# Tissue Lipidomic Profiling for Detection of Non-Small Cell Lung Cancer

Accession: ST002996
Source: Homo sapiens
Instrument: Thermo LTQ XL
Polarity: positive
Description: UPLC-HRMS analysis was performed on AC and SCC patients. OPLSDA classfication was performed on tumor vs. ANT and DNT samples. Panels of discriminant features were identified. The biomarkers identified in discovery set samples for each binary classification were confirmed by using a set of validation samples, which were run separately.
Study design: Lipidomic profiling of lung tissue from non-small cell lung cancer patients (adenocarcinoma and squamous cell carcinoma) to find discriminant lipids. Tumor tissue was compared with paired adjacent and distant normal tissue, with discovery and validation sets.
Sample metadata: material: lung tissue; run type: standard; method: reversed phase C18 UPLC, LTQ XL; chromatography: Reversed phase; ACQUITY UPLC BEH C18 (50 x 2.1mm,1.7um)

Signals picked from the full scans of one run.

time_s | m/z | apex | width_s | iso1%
318 | 315.819 | 1.5e3 | 11 | -
318 | 199.228 | 1.2e3 | 7 | -
318 | 144.137 | 1.1e3 | 14 | -
318 | 283.833 | 1.1e3 | 5 | -
319 | 158.963 | 3.2e3 | 8 | -
319 | 228.197 | 2.3e3 | 13 | -
319 | 241.800 | 1.9e3 | 14 | -
319 | 146.081 | 1.7e3 | 11 | -
319 | 458.436 | 1.4e3 | 14 | -
319 | 141.137 | 1.4e3 | 8 | -
319 | 53.968 | 1.3e3 | 15 | -
319 | 103.086 | 8.4e2 | 10 | -
320 | 195.121 | 4.2e4 | 59 | -
320 | 88.075 | 3.5e4 | 18 | -
320 | 96.047 | 8.1e3 | 12 | -
320 | 237.091 | 2.9e3 | 7 | -
320 | 268.076 | 2.0e3 | 11 | -
320 | 204.122 | 1.4e3 | 7 | -
320 | 236.111 | 1.3e3 | 8 | -
321 | 199.237 | 5.3e3 | 46 | -
321 | 178.123 | 2.7e3 | 11 | -
321 | 172.133 | 2.2e3 | 12 | -
321 | 104.114 | 2.0e3 | 54 | -
321 | 289.226 | 1.6e3 | 7 | -
322 | 144.101 | 5.0e3 | 5 | -
322 | 163.123 | 2.2e3 | 10 | -
322 | 338.325 | 2.1e3 | 7 | -
323 | 437.347 | 3.3e3 | 70 | -
323 | 384.331 | 2.5e3 | 15 | -
323 | 181.132 | 2.2e3 | 72 | -
323 | 95.059 | 1.6e3 | 17 | -
323 | 197.398 | 1.5e3 | 7 | -
323 | 138.051 | 1.4e3 | 11 | -
323 | 143.080 | 1.4e3 | 6 | -
323 | 371.324 | 1.4e3 | 20 | -
323 | 460.271 | 1.2e3 | 7 | -
323 | 60.448 | 8.4e2 | 4 | -
324 | 59.059 | 5.8e4 | 22 | -
324 | 256.176 | 3.8e3 | 12 | -
324 | 460.265 | 2.5e3 | 38 | -
324 | 401.375 | 2.3e3 | 7 | -
324 | 413.263 | 2.2e3 | 5 | -
324 | 203.222 | 1.8e3 | 14 | -
324 | 231.115 | 1.6e3 | 12 | -
324 | 69.636 | 1.4e3 | 8 | -
324 | 190.123 | 1.3e3 | 8 | -
326 | 61.064 | 4.8e4 | 13 | -
326 | 120.043 | 1.8e4 | 26 | -
326 | 64.014 | 5.1e3 | 11 | -
326 | 214.088 | 2.7e3 | 42 | -
326 | 432.234 | 2.5e3 | 62 | -
326 | 429.414 | 2.4e3 | 14 | -
326 | 98.095 | 2.3e3 | 10 | -
326 | 429.390 | 2.1e3 | 31 | -
326 | 186.147 | 1.9e3 | 42 | -
326 | 88.550 | 1.9e3 | 45 | -
326 | 136.020 | 1.3e3 | 9 | -
326 | 169.125 | 1.2e3 | 14 | -
327 | 90.090 | 3.5e4 | 5 | -
327 | 90.976 | 1.6e4 | 48 | -
327 | 78.090 | 1.2e4 | 20 | -
327 | 157.132 | 2.5e3 | 8 | -
327 | 177.101 | 2.3e3 | 47 | -
327 | 139.049 | 2.0e3 | 25 | -
327 | 283.930 | 1.3e3 | 16 | -
327 | 83.074 | 1.0e3 | 11 | -
328 | 324.219 | 5.4e3 | 5 | -
328 | 280.164 | 4.1e3 | 17 | -
328 | 153.073 | 1.9e3 | 12 | -
328 | 383.400 | 1.9e3 | 21 | -
328 | 412.375 | 1.5e3 | 13 | -
328 | 177.005 | 1.4e3 | 7 | -
328 | 223.116 | 1.3e3 | 19 | -
329 | 118.085 | 5.5e4 | 72 | -
329 | 430.410 | 1.4e4 | 21 | 21
329 | 796.925 | 3.0e3 | 9 | -
329 | 429.835 | 2.7e3 | 12 | -
329 | 350.265 | 1.8e3 | 5 | -
329 | 382.328 | 1.7e3 | 22 | -
329 | 213.005 | 1.5e3 | 13 | -
330 | 60.043 | 2.4e4 | 299 | -
330 | 199.232 | 4.0e3 | 5 | -
330 | 186.111 | 1.5e3 | 8 | -
330 | 62.059 | 1.4e3 | 12 | -
330 | 99.090 | 1.3e3 | 26 | -
330 | 320.968 | 1.0e3 | 5 | -
331 | 86.059 | 2.6e3 | 14 | -
331 | 115.122 | 2.4e3 | 11 | -
331 | 159.111 | 1.4e3 | 21 | -
331 | 226.163 | 1.3e3 | 11 | -
332 | 330.338 | 2.2e3 | 8 | -
332 | 213.151 | 1.5e3 | 19 | -
332 | 283.541 | 1.4e3 | 10 | -
332 | 192.137 | 1.3e3 | 15 | -
333 | 76.038 | 4.3e3 | 8 | -
333 | 384.335 | 3.0e3 | 37 | -
333 | 70.934 | 2.8e3 | 31 | -
333 | 315.794 | 1.8e3 | 5 | -
333 | 127.086 | 1.6e3 | 6 | -
333 | 466.228 | 1.4e3 | 11 | -
333 | 272.220 | 1.2e3 | 7 | -
333 | 132.064 | 1.2e3 | 9 | -
334 | 182.984 | 2.5e3 | 6 | -
334 | 238.049 | 1.8e3 | 8 | -
334 | 360.359 | 1.3e3 | 10 | -
335 | 53.974 | 2.3e3 | 29 | -
335 | 88.551 | 1.4e3 | 18 | -
335 | 254.158 | 1.2e3 | 12 | -
336 | 358.369 | 2.0e3 | 47 | -
336 | 137.046 | 1.5e3 | 15 | -
336 | 158.080 | 1.4e3 | 7 | -
336 | 289.225 | 1.4e3 | 20 | -
336 | 126.054 | 1.2e3 | 16 | -
337 | 139.057 | 6.3e3 | 44 | -
337 | 97.039 | 2.6e3 | 28 | -
337 | 236.111 | 1.8e3 | 5 | -
337 | 246.241 | 1.1e3 | 12 | -
338 | 61.064 | 4.9e4 | 15 | -
338 | 90.090 | 3.8e4 | 14 | -
338 | 726.526 | 3.5e4 | 10 | 39
338 | 96.047 | 7.7e3 | 34 | -
338 | 338.343 | 5.8e3 | 28 | -
338 | 324.219 | 4.6e3 | 5 | -
338 | 213.005 | 2.5e3 | 9 | -
338 | 133.104 | 2.2e3 | 54 | -
338 | 174.111 | 1.9e3 | 17 | -
338 | 240.181 | 1.8e3 | 7 | -
338 | 88.549 | 1.8e3 | 29 | -
338 | 160.095 | 1.6e3 | 9 | -
338 | 255.194 | 1.5e3 | 17 | -
338 | 1142.258 | 1.2e3 | 12 | -
338 | 121.064 | 1.2e3 | 7 | -
339 | 698.495 | 5.7e4 | 8 | 35
339 | 132.002 | 2.1e3 | 14 | -
339 | 53.979 | 1.4e3 | 24 | -
339 | 80.627 | 1.1e3 | 5 | -
340 | 72.080 | 6.9e3 | 28 | -
340 | 237.092 | 2.4e3 | 8 | -
341 | 103.130 | 1.9e4 | 43 | -
341 | 213.003 | 6.2e3 | 9 | -
341 | 125.985 | 3.9e3 | 6 | -
341 | 205.119 | 2.8e3 | 12 | -
341 | 429.414 | 2.7e3 | 19 | -
341 | 618.935 | 2.2e3 | 10 | -
341 | 197.405 | 1.7e3 | 18 | -
341 | 114.054 | 1.1e3 | 4 | -
342 | 197.324 | 7.7e3 | 16 | -
342 | 796.939 | 3.6e3 | 59 | -
342 | 429.816 | 3.3e3 | 12 | -
342 | 967.083 | 2.4e3 | 10 | -
342 | 139.049 | 2.2e3 | 12 | -
342 | 241.774 | 1.8e3 | 10 | -
342 | 98.059 | 1.7e3 | 19 | -
342 | 111.054 | 1.7e3 | 14 | -
342 | 157.132 | 1.4e3 | 16 | -
342 | 283.639 | 1.4e3 | 13 | -
342 | 191.032 | 1.4e3 | 12 | -
342 | 152.099 | 1.2e3 | 10 | -
343 | 436.343 | 9.1e3 | 21 | -
343 | 328.286 | 5.3e3 | 14 | -
343 | 152.946 | 2.8e3 | 18 | -
343 | 125.070 | 2.7e3 | 38 | -
343 | 137.046 | 2.3e3 | 12 | -
343 | 326.269 | 1.9e3 | 6 | -
343 | 172.133 | 1.9e3 | 10 | -
343 | 153.073 | 1.7e3 | 7 | -
343 | 186.979 | 1.4e3 | 5 | -
343 | 413.266 | 1.3e3 | 10 | -
343 | 76.075 | 1.3e3 | 16 | -
343 | 53.542 | 1.2e3 | 17 | -
344 | 100.111 | 4.0e4 | 113 | -
344 | 161.070 | 6.8e3 | 23 | -
344 | 171.150 | 3.8e3 | 5 | -
344 | 386.355 | 1.9e3 | 17 | -
344 | 350.264 | 1.6e3 | 7 | -
344 | 161.106 | 1.5e3 | 19 | -
345 | 324.218 | 6.4e3 | 5 | -
345 | 177.006 | 2.4e3 | 16 | -
345 | 236.111 | 1.6e3 | 5 | -
345 | 197.244 | 1.5e3 | 17 | -
347 | 120.043 | 1.9e4 | 12 | -
347 | 197.326 | 7.4e3 | 7 | -
347 | 110.059 | 3.7e3 | 32 | -
347 | 53.975 | 1.8e3 | 25 | -
347 | 412.375 | 1.8e3 | 17 | -
347 | 62.059 | 1.6e3 | 12 | -
347 | 190.123 | 1.4e3 | 16 | -
347 | 146.116 | 1.2e3 | 14 | -
348 | 329.289 | 2.1e3 | 20 | -
348 | 338.323 | 1.6e3 | 14 | -
348 | 143.080 | 1.6e3 | 28 | -
348 | 178.158 | 1.5e3 | 5 | -
348 | 432.383 | 1.3e3 | 9 | -
348 | 68.770 | 1.3e3 | 19 | -
348 | 53.970 | 1.3e3 | 7 | -
348 | 186.112 | 1.1e3 | 11 | -
349 | 88.075 | 3.7e4 | 7 | -
349 | 141.154 | 3.4e3 | 17 | -
349 | 240.143 | 3.0e3 | 9 | -
349 | 967.066 | 2.5e3 | 13 | -
349 | 429.418 | 2.3e3 | 5 | -
349 | 384.358 | 2.3e3 | 41 | -
349 | 98.095 | 2.2e3 | 35 | -
349 | 457.438 | 1.8e3 | 6 | -
349 | 138.058 | 1.6e3 | 6 | -
349 | 88.549 | 1.6e3 | 34 | -
349 | 141.101 | 1.5e3 | 5 | -
349 | 148.076 | 1.4e3 | 20 | -
349 | 360.359 | 1.2e3 | 6 | -
350 | 116.069 | 7.3e3 | 27 | -
350 | 199.237 | 5.4e3 | 26 | -
350 | 116.106 | 2.4e3 | 35 | -
350 | 226.950 | 1.4e3 | 5 | -
351 | 218.139 | 3.1e3 | 34 | -
351 | 177.034 | 2.9e3 | 35 | -
351 | 618.924 | 2.2e3 | 13 | -
351 | 186.147 | 2.1e3 | 28 | -
351 | 149.022 | 2.0e3 | 20 | -
352 | 197.318 | 6.9e3 | 6 | -
352 | 241.769 | 2.1e3 | 13 | -
352 | 182.984 | 2.0e3 | 13 | -
352 | 139.122 | 1.9e3 | 20 | -
352 | 234.132 | 1.5e3 | 19 | -
352 | 146.165 | 1.4e3 | 10 | -
352 | 288.919 | 1.3e3 | 16 | -
353 | 392.289 | 5.2e3 | 24 | -
353 | 406.330 | 4.8e3 | 49 | -
353 | 199.237 | 4.7e3 | 11 | -
353 | 205.086 | 3.2e3 | 12 | -
353 | 166.106 | 2.4e3 | 13 | -
353 | 413.263 | 2.1e3 | 56 | -
353 | 158.080 | 1.8e3 | 21 | -
353 | 284.292 | 1.5e3 | 25 | -
353 | 101.114 | 1.4e3 | 7 | -
354 | 61.064 | 5.1e4 | 11 | -
354 | 212.150 | 3.6e3 | 16 | -
354 | 195.124 | 3.4e3 | 11 | -
354 | 196.118 | 2.6e3 | 4 | -
354 | 158.964 | 1.9e3 | 13 | -
355 | 132.064 | 2.4e3 | 11 | -
355 | 199.246 | 2.3e3 | 6 | -
355 | 136.074 | 2.1e3 | 60 | -
355 | 407.329 | 1.9e3 | 36 | -
355 | 231.114 | 1.8e3 | 14 | -
355 | 172.133 | 1.5e3 | 4 | -
355 | 204.121 | 1.4e3 | 17 | -
355 | 120.044 | 1.4e3 | 5 | -
355 | 114.054 | 1.3e3 | 9 | -
355 | 115.085 | 1.2e3 | 8 | -
355 | 158.095 | 9.4e2 | 7 | -
356 | 384.336 | 3.9e3 | 23 | 36
356 | 584.556 | 3.5e3 | 11 | 55
356 | 199.243 | 3.1e3 | 11 | -
356 | 273.251 | 2.8e3 | 27 | -
356 | 146.980 | 2.3e3 | 8 | -
356 | 254.158 | 1.8e3 | 9 | -
357 | 124.038 | 4.1e3 | 19 | -
357 | 429.415 | 2.2e3 | 6 | -
357 | 117.101 | 1.9e3 | 17 | -
357 | 170.116 | 1.6e3 | 14 | -
358 | 166.086 | 2.7e3 | 11 | -
358 | 302.303 | 2.4e3 | 62 | -
358 | 164.144 | 2.4e3 | 14 | -
358 | 356.313 | 2.1e3 | 53 | -
358 | 432.238 | 1.8e3 | 8 | -
358 | 98.059 | 1.6e3 | 13 | -
359 | 174.111 | 1.9e3 | 33 | -
359 | 179.090 | 1.5e3 | 10 | -
359 | 187.127 | 1.4e3 | 12 | -
359 | 53.978 | 1.4e3 | 8 | -
359 | 320.968 | 1.3e3 | 28 | -
359 | 146.091 | 1.2e3 | 12 | -
360 | 61.064 | 5.1e4 | 6 | -
360 | 197.324 | 7.9e3 | 9 | -
360 | 429.815 | 3.1e3 | 6 | -
360 | 137.046 | 2.3e3 | 19 | -
360 | 88.552 | 1.9e3 | 18 | -
360 | 191.031 | 1.7e3 | 17 | -
360 | 327.006 | 1.3e3 | 10 | -
361 | 199.239 | 6.2e3 | 9 | -
361 | 88.550 | 1.9e3 | 33 | -
361 | 142.937 | 1.6e3 | 7 | -
361 | 197.405 | 1.5e3 | 6 | -
361 | 60.445 | 1.4e3 | 99 | -
362 | 338.332 | 2.7e3 | 22 | -
362 | 460.266 | 2.2e3 | 13 | -
362 | 300.201 | 2.2e3 | 10 | -
362 | 152.099 | 1.9e3 | 10 | -
362 | 184.985 | 1.7e3 | 7 | -
362 | 146.116 | 1.4e3 | 20 | -
362 | 218.210 | 1.4e3 | 8 | -
362 | 53.542 | 1.3e3 | 4 | -
362 | 104.087 | 1.2e3 | 16 | -
363 | 192.137 | 2.9e3 | 6 | -
363 | 457.438 | 2.4e3 | 37 | -
363 | 68.772 | 1.4e3 | 18 | -
363 | 69.636 | 1.3e3 | 30 | -
364 | 51.838 | 1.5e4 | 8 | -
364 | 436.344 | 8.4e3 | 32 | -
364 | 238.049 | 1.8e3 | 114 | -
365 | 388.395 | 1.7e3 | 9 | -
367 | 197.320 | 7.2e3 | 5 | -
367 | 373.344 | 7.0e3 | 8 | 41
367 | 338.327 | 3.1e3 | 7 | -
367 | 125.070 | 1.9e3 | 17 | -
367 | 157.132 | 1.7e3 | 32 | -
367 | 102.094 | 1.6e3 | 8 | -
367 | 169.096 | 1.1e3 | 9 | -
368 | 199.237 | 5.3e3 | 6 | -
368 | 118.121 | 2.2e3 | 54 | -
368 | 177.101 | 2.0e3 | 6 | -
368 | 187.107 | 1.5e3 | 16 | -
368 | 182.983 | 1.5e3 | 8 | -
368 | 111.054 | 1.3e3 | 7 | -
369 | 61.064 | 5.0e4 | 11 | -
369 | 214.088 | 2.7e3 | 6 | -
369 | 159.111 | 2.7e3 | 11 | -
369 | 967.096 | 2.5e3 | 23 | -
369 | 466.227 | 1.8e3 | 13 | -
369 | 240.181 | 1.6e3 | 7 | -
369 | 350.263 | 1.1e3 | 13 | -
369 | 129.101 | 1.0e3 | 9 | -
370 | 120.043 | 2.1e4 | 30 | -
370 | 432.234 | 2.6e3 | 32 | -
370 | 401.370 | 2.4e3 | 148 | -
370 | 80.024 | 2.4e3 | 59 | -
370 | 338.323 | 2.1e3 | 7 | -
370 | 141.101 | 2.0e3 | 43 | -
370 | 197.026 | 1.4e3 | 15 | -
371 | 178.123 | 2.6e3 | 79 | -
371 | 388.391 | 2.2e3 | 41 | -
371 | 524.619 | 1.3e3 | 6 | -
372 | 796.918 | 3.0e3 | 6 | -
372 | 384.357 | 2.4e3 | 34 | -
372 | 181.132 | 1.7e3 | 13 | -
372 | 279.163 | 1.5e3 | 15 | -
372 | 189.096 | 1.0e3 | 9 | -
373 | 212.150 | 3.2e3 | 13 | -
373 | 117.101 | 1.9e3 | 13 | -
374 | 199.230 | 4.5e3 | 8 | -
374 | 60.060 | 3.0e3 | 5 | -
374 | 216.160 | 1.1e3 | 5 | -
375 | 81.016 | 6.7e3 | 18 | -
375 | 167.013 | 2.9e3 | 32 | -
375 | 429.390 | 2.4e3 | 12 | -
375 | 326.270 | 1.7e3 | 6 | -
375 | 413.267 | 1.4e3 | 6 | -
375 | 53.543 | 1.4e3 | 19 | -
375 | 180.102 | 1.4e3 | 12 | -
375 | 190.106 | 9.8e2 | 7 | -
376 | 60.043 | 2.4e4 | 107 | -
376 | 144.982 | 3.4e3 | 6 | -
376 | 130.159 | 2.8e3 | 6 | -
376 | 429.416 | 2.2e3 | 15 | -
376 | 53.975 | 2.0e3 | 61 | -
376 | 203.222 | 1.5e3 | 7 | -
376 | 98.095 | 1.5e3 | 15 | -
376 | 167.080 | 1.3e3 | 8 | -
376 | 204.122 | 1.2e3 | 14 | -
377 | 122.080 | 6.5e3 | 6 | -
377 | 205.086 | 2.5e3 | 8 | -
377 | 460.265 | 2.3e3 | 101 | -
377 | 358.369 | 2.0e3 | 8 | -
377 | 197.247 | 1.7e3 | 16 | -
377 | 132.064 | 1.7e3 | 19 | -
377 | 126.054 | 1.7e3 | 11 | -
377 | 53.968 | 1.5e3 | 26 | -
377 | 95.059 | 1.1e3 | 8 | -
378 | 90.976 | 1.5e4 | 48 | -
378 | 197.330 | 7.9e3 | 5 | -
378 | 431.408 | 3.5e3 | 36 | -
378 | 542.536 | 3.2e3 | 14 | -
378 | 144.064 | 2.3e3 | 4 | -
378 | 104.114 | 2.1e3 | 47 | -
378 | 53.974 | 2.0e3 | 15 | -
378 | 111.054 | 1.8e3 | 10 | -
378 | 247.165 | 1.7e3 | 10 | -
378 | 53.980 | 1.6e3 | 77 | -
378 | 412.376 | 1.5e3 | 17 | -
378 | 132.137 | 1.3e3 | 12 | -
378 | 199.244 | 1.2e3 | 15 | -
378 | 154.738 | 1.1e3 | 9 | -
379 | 61.064 | 5.3e4 | 8 | -
379 | 384.335 | 3.7e3 | 16 | -
379 | 429.825 | 3.2e3 | 16 | -
379 | 158.080 | 1.8e3 | 46 | -
379 | 315.792 | 1.8e3 | 16 | -
379 | 282.280 | 1.8e3 | 6 | -
379 | 62.059 | 1.4e3 | 16 | -
379 | 208.132 | 1.4e3 | 33 | -
380 | 666.361 | 6.7e3 | 9 | 33
380 | 143.080 | 2.8e3 | 6 | -
380 | 124.038 | 2.3e3 | 7 | -
380 | 174.128 | 2.1e3 | 9 | -
380 | 221.058 | 2.0e3 | 10 | -
380 | 186.147 | 2.0e3 | 8 | -
380 | 102.131 | 1.7e3 | 9 | -
380 | 226.950 | 1.5e3 | 6 | -
380 | 179.090 | 1.1e3 | 8 | -
381 | 429.389 | 1.8e3 | 13 | -
